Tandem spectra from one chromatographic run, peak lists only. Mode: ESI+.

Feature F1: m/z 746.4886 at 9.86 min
|m/z|rel_int|
|---|---|
|746.4865|100|
|123.0403|6|
|133.0842|5|
|181.0821|4|
|137.0555|3|
|89.0593|3|
|195.0980|3|
|117.0897|3|
|197.0762|3|
|255.1173|3|
|209.0760|3|
|329.1526|3|
|177.1117|3|
|387.1975|3|
|237.1035|2|
|369.1870|2|
|115.0741|2|
|403.1913|2|
|415.1893|2|
|443.2189|2|
|743.5986|2|
|157.1213|2|
|311.1416|2|
|175.1309|2|
|179.0672|2|
|103.0746|2|
|253.1022|2|
|345.1484|2|
|425.2110|2|
|211.0917|2|
|743.5558|2|
|271.1087|2|
|221.1127|2|
|381.1853|2|
|389.2437|2|
|341.1527|2|

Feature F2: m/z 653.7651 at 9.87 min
|m/z|rel_int|
|---|---|
|653.7626|100|
|123.0403|6|
|197.0758|4|
|295.1472|3|
|447.2876|3|
|209.0751|3|
|563.3683|3|
|329.1502|3|
|237.1052|3|
|117.0897|3|
|389.2464|3|
|181.0815|3|
|137.0554|3|
|255.1170|3|
|183.0617|2|
|351.1724|2|
|123.0782|2|
|211.0909|2|
|311.1436|2|
|115.0738|2|
|193.0822|2|
|175.1299|2|
|505.3292|2|
|251.1234|2|
|271.1145|2|
|195.0954|2|
|223.0906|2|
|621.4138|2|
|313.1545|2|
|475.3007|2|
|293.1720|2|
|405.2382|2|
|205.0814|2|
|339.1359|2|
|651.4114|2|
|417.2610|2|

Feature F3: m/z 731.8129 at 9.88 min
|m/z|rel_int|
|---|---|
|731.8105|100|
|123.0403|4|
|255.1179|3|
|197.0759|3|
|137.0554|3|
|181.0807|3|
|195.0966|3|
|177.1104|3|
|117.0889|3|
|133.0851|3|
|729.5636|2|
|209.0776|2|
|115.0737|2|
|403.1886|2|
|267.1183|2|
|369.1879|2|
|237.1078|2|
|329.1537|2|
|295.1468|2|
|385.1769|2|
|425.2083|2|
|504.3179|2|
|271.1122|2|
|157.1211|2|
|729.4027|2|
|221.1310|2|
|563.3632|2|
|89.0582|2|
|183.0605|2|
|175.1299|2|
|375.2307|2|
|235.1277|2|
|343.1659|2|
|399.1959|1|
|729.3651|1|
|345.1483|1|

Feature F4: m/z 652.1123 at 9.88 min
|m/z|rel_int|
|---|---|
|329.1528|100|
|123.0407|89|
|181.0830|77|
|197.0756|69|
|447.2838|67|
|255.1166|61|
|505.3290|53|
|211.0915|46|
|137.0559|46|
|237.1092|42|
|649.4320|39|
|193.0795|38|
|117.0912|38|
|195.0972|37|
|563.3713|36|
|183.0621|36|
|295.1487|36|
|389.2448|35|
|622.4122|35|
|223.0910|35|
|351.1746|35|
|621.4086|34|
|253.1000|34|
|157.1200|34|
|175.1313|33|
|179.1016|33|
|446.2772|33|
|271.1139|30|
|209.0747|30|
|405.2355|29|
|251.1227|29|
|165.0509|29|
|279.1174|28|
|293.1661|27|
|337.1559|27|
|417.7653|27|

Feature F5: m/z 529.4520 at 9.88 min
|m/z|rel_int|
|---|---|
|529.4512|100|
|527.4348|15|
|123.0402|15|
|181.0809|10|
|209.0753|8|
|197.0767|7|
|195.0966|6|
|237.1068|6|
|527.3847|5|
|193.0811|4|
|267.1162|4|
|281.1330|4|
|253.1397|4|
|183.0609|4|
|179.1013|4|
|137.0559|4|
|527.2382|4|
|473.3886|3|
|255.1181|3|
|253.1011|3|
|251.0865|3|
|109.0636|3|
|329.1534|3|
|211.0913|3|
|123.1153|3|
|269.1328|3|
|527.2712|3|
|179.0647|3|
|251.1238|3|
|295.1468|3|
|123.0798|3|
|235.1253|3|
|283.1104|3|
|279.1177|3|
|239.0836|3|
|339.1321|3|

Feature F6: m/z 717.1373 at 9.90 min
|m/z|rel_int|
|---|---|
|717.1337|100|
|209.0747|4|
|123.0401|4|
|197.0742|4|
|329.1525|4|
|715.5596|3|
|175.1300|3|
|133.0839|3|
|670.4033|3|
|117.0880|2|
|195.0970|2|
|181.0816|2|
|137.0558|2|
|669.3935|2|
|223.0907|2|
|255.1163|2|
|715.4535|2|
|163.0717|2|
|89.0586|2|
|99.0781|2|
|253.0996|2|
|271.1139|2|
|477.2953|2|
|403.1893|2|
|447.2838|2|
|193.0817|2|
|713.5558|2|
|325.1593|2|
|387.1917|2|
|151.0796|2|
|211.0935|2|
|87.0427|2|
|183.0585|2|
|715.3454|2|
|269.1331|2|
|179.0656|1|

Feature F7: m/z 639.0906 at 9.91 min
|m/z|rel_int|
|---|---|
|639.0876|100|
|123.0391|7|
|197.0755|6|
|209.0765|4|
|181.0815|4|
|329.1516|4|
|137.0546|4|
|193.0806|4|
|255.1170|3|
|447.2850|3|
|237.1063|3|
|223.0916|3|
|389.2447|3|
|505.3285|3|
|195.0958|3|
|621.4085|3|
|311.1434|2|
|295.1485|2|
|117.0887|2|
|323.1449|2|
|221.1128|2|
|637.2996|2|
|123.0793|2|
|307.1476|2|
|424.2632|2|
|179.0659|2|
|409.2607|2|
|381.1834|2|
|637.3721|2|
|235.1288|2|
|251.0845|2|
|251.1207|2|
|395.2472|2|
|283.1095|2|
|335.1773|2|
|139.0723|2|

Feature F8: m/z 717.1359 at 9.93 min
|m/z|rel_int|
|---|---|
|717.1334|100|
|123.0399|5|
|209.0754|3|
|670.3998|3|
|669.3953|3|
|702.3882|3|
|715.5345|3|
|329.1514|3|
|255.1167|3|
|133.0844|3|
|175.1301|3|
|137.0550|2|
|505.3270|2|
|237.1036|2|
|117.0893|2|
|181.0802|2|
|197.0741|2|
|193.0804|2|
|211.0902|2|
|325.1560|2|
|385.1812|2|
|715.4379|2|
|183.0597|2|
|389.2447|2|
|454.2772|2|
|397.1799|2|
|179.0670|2|
|563.3651|2|
|381.1788|2|
|99.0786|2|
|714.5591|2|
|271.1126|2|
|703.3887|2|
|267.1153|1|
|153.0524|1|
|115.0750|1|

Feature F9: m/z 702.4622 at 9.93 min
|m/z|rel_int|
|---|---|
|702.4579|100|
|123.0396|8|
|197.0758|6|
|329.1516|5|
|255.1157|4|
|137.0560|4|
|195.0956|4|
|209.0739|3|
|341.1519|3|
|385.1775|3|
|117.0905|3|
|181.0807|3|
|699.5387|3|
|175.1288|3|
|237.1064|3|
|313.1578|2|
|115.0732|2|
|271.1102|2|
|179.0664|2|
|211.0929|2|
|221.1117|2|
|505.3197|2|
|253.1012|2|
|490.3007|2|
|369.1850|2|
|381.1826|2|
|193.0818|2|
|233.1685|2|
|447.2836|2|
|267.1127|2|
|679.4447|2|
|700.5389|2|
|223.0926|2|
|397.1737|2|
|295.1489|2|
|699.3268|2|

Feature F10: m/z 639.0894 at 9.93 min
|m/z|rel_int|
|---|---|
|639.0862|100|
|123.0398|11|
|329.1546|7|
|181.0791|7|
|137.0559|6|
|209.0763|5|
|197.0754|5|
|195.0966|5|
|237.1041|4|
|323.1408|4|
|193.0805|4|
|255.1144|4|
|341.1518|4|
|295.1479|3|
|321.1627|3|
|637.3412|3|
|223.0900|3|
|637.2881|3|
|389.2455|3|
|337.1571|3|
|165.0510|3|
|117.0891|3|
|113.0588|3|
|239.0866|3|
|293.1696|3|
|177.0863|2|
|186.1208|2|
|253.1012|2|
|353.1871|2|
|267.1153|2|
|123.0785|2|
|339.1318|2|
|109.0995|2|
|505.3288|2|
|325.1598|2|
|351.1735|2|

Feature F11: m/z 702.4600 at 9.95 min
|m/z|rel_int|
|---|---|
|702.4578|100|
|123.0398|5|
|329.1532|5|
|197.0756|4|
|137.0554|4|
|193.0802|3|
|209.0753|3|
|181.0803|3|
|195.0969|3|
|255.1161|3|
|175.1306|3|
|341.1501|3|
|117.0891|2|
|237.1058|2|
|447.2865|2|
|432.2649|2|
|177.1107|2|
|563.3691|2|
|325.1549|2|
|387.1919|2|
|253.0999|2|
|179.1018|2|
|271.1092|2|
|253.1383|2|
|343.1656|2|
|385.1779|2|
|345.1491|2|
|183.0597|2|
|235.1277|2|
|700.5436|2|
|311.1396|2|
|133.0846|2|
|233.1706|2|
|165.0482|2|
|679.4483|2|
|251.1205|2|

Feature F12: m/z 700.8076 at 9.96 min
|m/z|rel_int|
|---|---|
|123.0391|100|
|211.0896|62|
|175.1304|59|
|117.0899|59|
|329.1516|54|
|505.3287|46|
|197.0751|45|
|137.0556|44|
|295.1500|44|
|697.4465|43|
|369.1810|42|
|698.4794|42|
|255.1159|41|
|385.1776|40|
|181.0793|40|
|195.0942|38|
|237.1075|38|
|183.0613|37|
|563.3638|37|
|447.2864|36|
|403.1859|35|
|209.0785|34|
|133.0837|33|
|698.9733|33|
|223.0912|32|
|389.2433|32|
|397.1755|32|
|325.1548|32|
|311.1391|32|
|193.0786|31|
|233.1734|31|
|490.3009|31|
|667.4114|30|
|251.1217|30|
|341.1541|29|
|87.0427|29|

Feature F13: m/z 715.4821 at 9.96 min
|m/z|rel_int|
|---|---|
|123.0396|100|
|329.1535|63|
|712.1232|61|
|209.0749|55|
|712.4532|53|
|197.0741|49|
|137.0559|47|
|237.1050|45|
|117.0888|41|
|711.7934|41|
|369.1830|41|
|255.1169|40|
|223.0898|39|
|211.0896|37|
|713.5601|37|
|389.2455|35|
|89.0595|35|
|175.1316|35|
|181.0809|35|
|447.2845|32|
|313.1925|31|
|253.0983|31|
|653.3978|31|
|305.1515|29|
|133.0841|29|
|621.4130|28|
|483.2939|27|
|397.1783|27|
|505.3286|26|
|711.4339|26|
|563.3625|26|
|713.3408|25|
|157.1168|25|
|343.1692|25|
|311.1414|25|
|195.0956|24|

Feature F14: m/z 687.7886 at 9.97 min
|m/z|rel_int|
|---|---|
|687.7833|100|
|685.5600|7|
|329.1511|6|
|255.1170|6|
|181.0803|5|
|685.4259|5|
|123.0400|4|
|237.1052|4|
|137.0537|4|
|115.0725|4|
|197.0751|4|
|195.0962|3|
|211.0903|3|
|209.0746|3|
|117.0882|3|
|251.1210|3|
|385.1773|3|
|387.1906|3|
|341.1509|3|
|685.3721|3|
|175.1299|3|
|325.1545|2|
|627.5199|2|
|193.0827|2|
|447.2837|2|
|295.1439|2|
|313.1570|2|
|153.0490|2|
|223.0922|2|
|253.1021|2|
|389.2413|2|
|133.0837|2|
|679.4504|2|
|271.1130|2|
|221.1130|2|
|621.4025|2|

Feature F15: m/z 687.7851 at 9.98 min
|m/z|rel_int|
|---|---|
|687.7822|100|
|685.5577|6|
|329.1526|6|
|123.0396|5|
|197.0752|4|
|181.0806|4|
|195.0962|4|
|237.1064|3|
|685.4196|3|
|117.0899|3|
|209.0757|3|
|137.0550|3|
|175.1290|3|
|255.1165|3|
|211.0915|2|
|325.1565|2|
|157.1187|2|
|447.2823|2|
|183.0594|2|
|193.0793|2|
|369.1841|2|
|311.1407|2|
|621.4030|2|
|179.0623|2|
|115.0728|2|
|251.1208|2|
|419.2544|2|
|563.3630|2|
|410.2434|2|
|505.3226|2|
|123.0787|2|
|253.0997|2|
|385.1748|2|
|679.4515|2|
|681.4335|2|
|99.0781|2|

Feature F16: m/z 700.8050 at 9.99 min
|m/z|rel_int|
|---|---|
|123.0396|100|
|197.0739|60|
|329.1533|55|
|255.1149|54|
|195.0964|53|
|137.0550|50|
|209.0753|50|
|697.4414|49|
|237.1057|45|
|117.0889|42|
|181.0814|42|
|679.4489|40|
|175.1297|37|
|211.0902|36|
|409.2635|34|
|447.2856|34|
|505.3234|33|
|432.2621|33|
|271.1095|32|
|253.1034|32|
|267.1155|32|
|490.3013|31|
|179.0634|30|
|251.1197|30|
|193.0798|29|
|385.1760|29|
|221.1097|28|
|697.7812|27|
|151.0804|27|
|311.1428|27|
|367.1652|27|
|377.2126|26|
|183.0605|25|
|235.1272|24|
|89.0591|24|
|389.2432|24|

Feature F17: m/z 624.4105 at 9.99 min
|m/z|rel_int|
|---|---|
|622.0172|100|
|539.9965|11|
|624.4094|9|
|477.9808|4|
|558.0060|4|
|393.9643|3|
|475.9846|3|
|455.9774|2|
|413.9703|2|
|415.9653|1|
|331.9472|1|
|540.9974|1|
|351.9535|1|

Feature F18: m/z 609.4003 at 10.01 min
|m/z|rel_int|
|---|---|
|609.3979|100|
|123.0386|5|
|389.2426|5|
|197.0720|5|
|447.2872|4|
|563.3658|4|
|181.0779|4|
|255.1156|3|
|209.0743|3|
|329.1490|3|
|137.0556|3|
|505.3250|3|
|195.0957|3|
|380.2351|3|
|237.1056|2|
|409.2574|2|
|211.0899|2|
|467.2975|2|
|313.1918|2|
|251.1197|2|
|307.1438|2|
|193.0789|2|
|496.3209|2|
|293.1288|2|
|183.0600|2|
|467.7997|2|
|253.0993|2|
|438.2831|2|
|506.3285|2|
|607.2880|2|
|323.1403|2|
|109.0998|2|
|221.1093|2|
|309.1240|2|
|327.1294|2|
|175.1301|2|

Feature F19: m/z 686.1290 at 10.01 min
|m/z|rel_int|
|---|---|
|123.0400|100|
|255.1157|93|
|329.1505|76|
|181.0800|73|
|137.0540|72|
|447.2838|65|
|237.1041|53|
|209.0744|50|
|117.0892|48|
|682.7703|48|
|193.0798|47|
|679.4476|47|
|341.1529|46|
|381.1830|44|
|295.1454|44|
|623.3883|42|
|683.1053|42|
|439.2650|40|
|197.0753|39|
|253.1030|39|
|682.4350|39|
|251.1211|38|
|221.1111|36|
|311.1393|35|
|195.0959|35|
|175.1283|34|
|369.1836|34|
|683.6210|34|
|683.5452|33|
|410.2480|33|
|99.0795|32|
|211.0909|32|
|115.0719|31|
|389.2392|31|
|682.9280|31|
|381.2239|31|

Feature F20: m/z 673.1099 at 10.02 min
|m/z|rel_int|
|---|---|
|673.1052|100|
|123.0396|7|
|671.4189|4|
|117.0880|4|
|329.1500|4|
|137.0555|4|
|671.5444|3|
|389.2431|3|
|255.1127|3|
|197.0750|3|
|195.0985|3|
|237.1035|3|
|369.1810|3|
|193.0795|3|
|417.2568|3|
|341.1517|3|
|183.0590|2|
|209.0746|2|
|175.1303|2|
|313.1543|2|
|385.1773|2|
|253.0992|2|
|267.1163|2|
|405.2378|2|
|181.0811|2|
|211.0901|2|
|637.4040|2|
|233.1679|2|
|505.3240|2|
|447.2855|2|
|271.1101|2|
|108.0825|2|
|313.1887|2|

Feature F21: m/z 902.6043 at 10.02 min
|m/z|rel_int|
|---|---|
|902.6031|100|
|505.3232|3|
|621.4047|3|
|563.3661|3|
|737.4888|3|
|447.2849|3|
|679.4457|3|
|795.5267|3|
|117.0895|2|
|175.1286|2|
|389.2440|2|
|157.1195|2|
|186.1198|2|
|853.5719|1|
|215.1406|1|
|680.4497|1|
|157.0990|1|
|123.0393|1|
|738.4929|1|
|622.4090|1|
|99.0782|1|
|796.5275|1|
|564.3693|1|
|448.2930|1|
|195.0961|1|
|181.0805|1|
|233.1707|1|
|291.2112|1|
|273.1820|1|
|506.3264|1|
|137.0552|1|
|331.2053|1|
|197.0743|1|
|900.6225|1|
|209.0746|1|
|237.1071|1|

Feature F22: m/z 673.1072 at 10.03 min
|m/z|rel_int|
|---|---|
|673.1038|100|
|123.0386|6|
|329.1510|5|
|181.0804|4|
|197.0741|3|
|117.0889|3|
|671.5430|3|
|209.0742|2|
|447.2844|2|
|505.3220|2|
|446.2764|2|
|255.1158|2|
|389.2459|2|
|137.0541|2|
|671.4215|2|
|313.1532|2|
|175.1292|2|
|621.3995|2|
|417.2533|2|
|267.1153|2|
|563.3616|2|
|221.1108|2|
|475.2978|2|
|223.0887|2|
|369.1801|2|
|121.0614|2|
|237.1071|2|
|463.2780|2|
|195.0956|2|
|387.1902|2|
|405.2371|2|
|183.0605|1|
|251.1187|1|
|446.7770|1|
|193.0769|1|
|388.2357|1|

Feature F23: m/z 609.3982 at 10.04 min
|m/z|rel_int|
|---|---|
|609.3969|100|
|123.0390|4|
|447.2807|3|
|137.0550|3|
|563.3662|3|
|197.0740|3|
|237.1046|3|
|195.0955|3|
|181.0804|3|
|193.0788|2|
|255.1161|2|
|253.0973|2|
|505.3253|2|
|438.2778|2|
|123.0775|2|
|295.1486|2|
|389.2410|2|
|496.3198|2|
|267.1149|2|
|117.0877|2|
|438.7817|2|
|467.2955|2|
|329.1495|2|
|307.1434|2|
|293.1278|2|
|239.0817|2|
|209.0732|1|
|607.2894|1|
|271.1095|1|
|186.1202|1|
|211.0897|1|
|175.1291|1|
|380.2378|1|
|251.1223|1|
|157.1005|1|
|179.1006|1|

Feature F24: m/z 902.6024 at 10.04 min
|m/z|rel_int|
|---|---|
|902.6022|100|
|621.4036|3|
|679.4460|3|
|447.2850|3|
|505.3218|3|
|737.4850|3|
|389.2418|3|
|563.3655|2|
|795.5291|2|
|117.0886|2|
|175.1302|2|
|853.5609|2|
|186.1191|2|
|157.1183|1|
|796.5309|1|
|854.5702|1|
|157.1010|1|
|331.2037|1|
|233.1701|1|
|738.4872|1|
|622.4086|1|
|680.4474|1|
|506.3235|1|
|197.0740|1|
|99.0783|1|
|448.2850|1|
|564.3707|1|
|843.8682|1|
|244.1602|1|
|123.0394|1|
|844.2108|1|
|115.0723|1|
|273.1822|1|
|215.1392|1|
|371.2333|1|
|255.1156|1|

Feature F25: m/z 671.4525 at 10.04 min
|m/z|rel_int|
|---|---|
|123.0400|100|
|137.0553|59|
|181.0790|56|
|329.1495|54|
|237.1062|54|
|447.2859|52|
|197.0756|48|
|209.0731|48|
|505.3214|46|
|223.0887|41|
|253.0997|40|
|563.3648|39|
|255.1167|39|
|117.0900|39|
|446.2779|36|
|195.0952|34|
|369.1813|34|
|669.5275|34|
|313.1558|33|
|353.1860|32|
|669.3537|32|
|175.1290|32|
|389.2433|32|
|295.1440|30|
|193.0784|29|
|233.1693|29|
|251.1195|27|
|115.0746|27|
|186.1187|27|
|467.2888|25|

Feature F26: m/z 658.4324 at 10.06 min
|m/z|rel_int|
|---|---|
|658.4282|100|
|123.0390|9|
|329.1500|6|
|181.0795|6|
|209.0741|5|
|117.0890|5|
|255.1151|4|
|197.0752|4|
|655.5518|4|
|137.0552|4|
|237.1066|4|
|195.0948|3|
|447.2799|3|
|341.1494|3|
|175.1295|3|
|424.2627|3|
|267.1148|3|
|621.4009|3|
|251.1214|3|
|313.1556|3|
|211.0895|3|
|193.0800|3|
|183.0581|3|
|221.1118|2|
|179.0644|2|
|656.5301|2|
|99.0785|2|
|253.1323|2|
|366.2220|2|
|424.7671|2|
|283.1108|2|
|505.3209|2|
|651.4183|2|
|593.3715|2|

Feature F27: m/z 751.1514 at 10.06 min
|m/z|rel_int|
|---|---|
|751.1511|100|
|117.0890|4|
|123.0392|4|
|133.0830|3|
|255.1146|3|
|197.0738|3|
|99.0786|2|
|209.0715|2|
|89.0585|2|
|193.0789|2|
|211.0884|2|
|137.0540|2|
|181.0796|2|
|505.3048|2|
|403.1876|2|
|519.3174|2|
|195.0950|2|
|237.1052|2|
|175.1280|2|
|251.1203|2|
|233.1692|2|
|115.0734|2|
|177.1098|2|
|447.2729|1|
|295.1448|1|
|223.0918|1|
|267.1163|1|
|563.3461|1|
|389.2371|1|
|271.1080|1|
|739.4690|1|
|253.1378|1|
|341.1519|1|
|405.2347|1|
|157.1195|1|
|87.0421|1|

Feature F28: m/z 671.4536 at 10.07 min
|m/z|rel_int|
|---|---|
|181.0795|100|
|237.1065|89|
|329.1505|77|
|255.1178|68|
|137.0548|61|
|195.0958|58|
|123.0383|56|
|295.1438|56|
|209.0742|54|
|197.0748|52|
|193.0798|50|
|505.3217|48|
|389.2426|48|
|117.0894|45|
|369.1792|42|
|447.2857|38|
|341.1487|35|
|325.1528|35|
|409.2585|33|
|438.2809|32|
|387.1877|32|
|669.3300|31|
|367.1694|31|
|353.1868|30|
|621.4001|30|
|417.2586|30|
|388.2325|29|
|183.0596|29|
|223.0897|29|
|463.2791|29|
|405.2321|29|
|313.1537|28|
|563.3650|28|
|177.0841|28|
|253.1376|28|
|235.1264|28|

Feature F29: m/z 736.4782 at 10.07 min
|m/z|rel_int|
|---|---|
|736.4765|100|
|123.0384|5|
|255.1144|4|
|133.0828|4|
|197.0756|3|
|181.0771|3|
|403.1867|3|
|209.0751|2|
|399.1890|2|
|137.0551|2|
|237.1045|2|
|89.0569|2|
|193.0801|2|
|482.3027|2|
|115.0714|2|
|477.2919|2|
|396.2314|2|
|223.0895|2|
|177.1082|2|
|453.2850|2|
|87.0425|2|
|117.0886|2|
|191.1236|2|
|415.1842|1|
|221.1113|1|
|313.1936|1|
|433.2684|1|
|454.2751|1|
|313.1471|1|
|621.4044|1|
|195.0953|1|
|123.0786|1|
|175.1292|1|
|425.2493|1|
|345.1425|1|
|151.0789|1|

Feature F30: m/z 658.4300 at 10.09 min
|m/z|rel_int|
|---|---|
|658.4290|100|
|123.0388|6|
|209.0741|5|
|329.1495|4|
|181.0795|4|
|655.5474|4|
|137.0548|3|
|341.1505|3|
|117.0891|3|
|195.0950|3|
|197.0747|3|
|447.2817|3|
|313.1561|3|
|193.0789|2|
|656.5478|2|
|255.1144|2|
|563.3633|2|
|237.1062|2|
|621.4000|2|
|505.3220|2|
|325.1523|2|
|395.2453|2|
|175.1285|2|
|419.2514|2|
|651.4103|2|
|395.7444|2|
|387.1942|2|
|453.2813|2|
|251.1193|2|
|179.1021|2|
|179.0638|2|
|295.1459|2|
|223.0916|2|
|385.1756|2|
|253.1004|2|
|351.1692|2|

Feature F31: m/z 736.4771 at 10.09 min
|m/z|rel_int|
|---|---|
|736.4760|100|
|123.0383|3|
|197.0727|3|
|117.0885|3|
|195.0942|2|
|133.0832|2|
|137.0548|2|
|175.1291|2|
|329.1515|2|
|177.1096|2|
|181.0786|2|
|211.0897|2|
|267.1152|2|
|89.0581|2|
|295.1461|1|
|563.3664|1|
|255.1169|1|
|221.1092|1|
|387.1895|1|
|99.0796|1|
|237.1037|1|
|209.0739|1|
|345.1424|1|
|665.4280|1|
|733.3511|1|
|251.1199|1|
|415.1847|1|
|223.0879|1|
|271.1115|1|
|313.1514|1|
|193.0793|1|
|253.0987|1|
|477.2899|1|
|165.0498|1|
|679.4517|1|
|233.1682|1|

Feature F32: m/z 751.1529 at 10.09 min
|m/z|rel_int|
|---|---|
|751.1514|100|
|123.0389|3|
|197.0760|3|
|389.2362|3|
|195.0977|3|
|133.0837|2|
|175.1292|2|
|447.2797|2|
|329.1470|2|
|177.1085|2|
|255.1161|2|
|349.1763|2|
|563.3497|2|
|737.4776|2|
|505.3136|2|
|621.3962|2|
|679.4454|2|
|137.0543|2|
|211.0892|2|
|403.1886|2|
|181.0791|2|
|237.1055|2|
|476.2830|2|
|409.2600|2|
|387.1900|2|
|385.1689|1|
|117.0886|1|
|223.0892|1|
|209.0731|1|
|89.0588|1|
|311.1386|1|
|418.2458|1|
|443.2154|1|
|749.4694|1|
|99.0785|1|
|269.1272|1|

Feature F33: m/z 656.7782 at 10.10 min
|m/z|rel_int|
|---|---|
|123.0389|100|
|197.0732|72|
|209.0733|66|
|181.0796|58|
|329.1517|57|
|137.0540|56|
|313.1545|51|
|295.1461|50|
|193.0802|49|
|447.2837|45|
|369.1823|41|
|237.1042|41|
|253.0992|39|
|621.4062|37|
|195.0932|35|
|267.1147|34|
|117.0889|34|
|353.1477|33|
|183.0578|33|
|255.1152|33|
|253.1367|30|
|251.1222|29|
|177.0842|28|
|341.1476|28|
|211.0894|27|
|175.1297|26|
|593.3721|26|
|307.1446|26|
|271.1099|26|
|311.1385|25|
|325.1532|25|
|223.0910|24|
|367.1648|24|
|179.0632|24|
|424.2698|24|
|385.1735|24|

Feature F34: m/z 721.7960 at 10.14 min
|m/z|rel_int|
|---|---|
|721.7952|100|
|123.0381|4|
|117.0870|3|
|197.0730|3|
|137.0531|2|
|175.1279|2|
|447.2810|2|
|255.1135|2|
|181.0776|2|
|329.1476|2|
|133.0830|2|
|621.4000|2|
|99.0775|2|
|389.2426|2|
|563.3557|2|
|209.0724|2|
|341.1495|2|
|374.2149|2|
|237.1038|1|
|89.0573|1|
|505.3195|1|
|151.0788|1|
|211.0885|1|
|403.2357|1|
|235.1248|1|
|380.2335|1|
|490.2991|1|
|157.1177|1|
|403.1799|1|
|271.1088|1|
|193.0758|1|
|195.0931|1|
|399.1851|1|
|435.2459|1|
|87.0402|1|
|377.2030|1|

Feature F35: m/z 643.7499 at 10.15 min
|m/z|rel_int|
|---|---|
|643.7488|100|
|329.1470|8|
|123.0389|7|
|255.1143|5|
|209.0713|5|
|137.0525|5|
|181.0775|4|
|195.0955|3|
|197.0729|3|
|447.2805|3|
|123.0751|3|
|641.4921|3|
|237.1037|3|
|117.0875|3|
|433.2654|3|
|223.0884|3|
|341.1457|3|
|325.1492|3|
|193.0755|2|
|295.1423|2|
|313.1554|2|
|343.1628|2|
|505.3216|2|
|489.3075|2|
|179.0621|2|
|267.1126|2|
|431.2646|2|
|641.2907|2|
|389.2367|2|
|491.3004|2|
|409.2517|2|
|607.3871|2|
|197.1062|2|
|251.0816|2|
|271.1055|2|
|323.1367|2|

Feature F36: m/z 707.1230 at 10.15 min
|m/z|rel_int|
|---|---|
|707.1199|100|
|117.0873|4|
|123.0381|4|
|181.0786|3|
|197.0715|3|
|329.1469|3|
|255.1149|3|
|447.2802|3|
|137.0524|3|
|195.0938|3|
|115.0724|3|
|403.1810|2|
|295.1427|2|
|99.0771|2|
|387.1891|2|
|679.4407|2|
|223.0877|2|
|175.1273|2|
|209.0737|2|
|133.0823|2|
|468.2856|2|
|237.1013|2|
|183.0571|2|
|345.1416|2|
|109.0990|2|
|211.0880|2|
|221.1105|2|
|417.2505|2|
|179.0621|1|
|705.3638|1|
|497.3052|1|
|341.1496|1|
|389.2383|1|
|97.0619|1|
|391.2177|1|
|563.3613|1|

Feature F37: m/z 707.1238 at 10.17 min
|m/z|rel_int|
|---|---|
|707.1214|100|
|123.0389|4|
|329.1481|3|
|117.0876|3|
|197.0720|2|
|255.1127|2|
|237.1013|2|
|385.1730|2|
|403.1848|2|
|137.0534|2|
|181.0775|2|
|209.0740|2|
|447.2811|2|
|387.1890|2|
|175.1273|2|
|505.3190|2|
|705.3472|2|
|99.0779|2|
|681.4221|2|
|223.0870|2|
|375.2260|1|
|468.2856|1|
|123.0773|1|
|179.0638|1|
|233.1666|1|
|438.2729|1|
|183.0599|1|
|381.2284|1|
|497.3015|1|
|87.0430|1|
|211.0858|1|
|679.4368|1|
|193.0771|1|
|621.4031|1|
|133.0822|1|
|431.2694|1|

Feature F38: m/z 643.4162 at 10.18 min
|m/z|rel_int|
|---|---|
|643.4150|100|
|329.1483|8|
|197.0726|7|
|123.0373|6|
|255.1124|6|
|137.0531|6|
|209.0726|4|
|193.0793|4|
|183.0592|4|
|641.3054|3|
|505.3219|3|
|621.4014|3|
|117.0879|3|
|195.0930|3|
|295.1437|3|
|447.2820|3|
|641.4896|3|
|181.0770|3|
|341.1486|3|
|563.3572|3|
|223.0892|3|
|343.1660|3|
|237.1014|3|
|221.1082|2|
|211.0882|2|
|123.0752|2|
|323.1364|2|
|641.5505|2|
|309.1595|2|
|313.1515|2|
|389.2374|2|
|267.1127|2|
|549.3386|2|
|385.1704|2|
|402.2476|2|
|179.1016|2|

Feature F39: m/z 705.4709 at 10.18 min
|m/z|rel_int|
|---|---|
|329.1472|100|
|255.1150|76|
|197.0725|75|
|137.0527|71|
|195.0943|66|
|117.0879|63|
|123.0378|62|
|209.0725|61|
|389.2430|60|
|387.1876|54|
|702.1140|54|
|447.2826|50|
|403.1818|50|
|99.0776|50|
|341.1475|48|
|702.4412|46|
|679.4424|46|
|175.1286|46|
|193.0783|46|
|181.0792|44|
|563.3616|44|
|702.5486|43|
|505.3179|43|
|468.2853|42|
|409.2515|41|
|526.3240|41|
|385.1743|40|
|410.2482|39|
|438.2757|39|
|703.5643|37|
|381.2213|37|
|449.2619|37|
|439.2608|37|
|186.1196|36|
|380.2332|34|
|399.1870|34|

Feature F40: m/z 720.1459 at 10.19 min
|m/z|rel_int|
|---|---|
|123.0379|100|
|255.1120|82|
|197.0726|74|
|115.0716|48|
|117.0889|46|
|716.7951|44|
|329.1484|43|
|195.0941|40|
|447.2796|37|
|461.2787|37|
|435.2449|36|
|181.0779|34|
|403.1850|34|
|403.2418|33|
|490.2972|33|
|341.1483|32|
|223.0875|32|
|716.4522|32|
|193.0781|31|
|380.2382|30|
|389.2411|30|
|211.0875|30|
|133.0824|29|
|377.2085|29|
|251.1186|29|
|269.1308|29|
|519.3127|28|
|267.1121|28|
|137.0522|28|
|409.2534|28|
|563.3572|28|
|438.2692|27|
|351.2125|27|
|415.1788|27|
|99.0769|26|
|505.3157|26|

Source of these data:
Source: Mus musculus
MS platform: maXis
Study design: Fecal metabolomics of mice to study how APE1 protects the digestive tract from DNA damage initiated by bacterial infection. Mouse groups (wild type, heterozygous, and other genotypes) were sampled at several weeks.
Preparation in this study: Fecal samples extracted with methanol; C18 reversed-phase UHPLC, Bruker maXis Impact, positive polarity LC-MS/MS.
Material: feces
Extract: methanol
Method: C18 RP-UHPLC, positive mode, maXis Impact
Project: SEED Mouse Fecal
Tags: mouse, fecal, SEED
MassIVE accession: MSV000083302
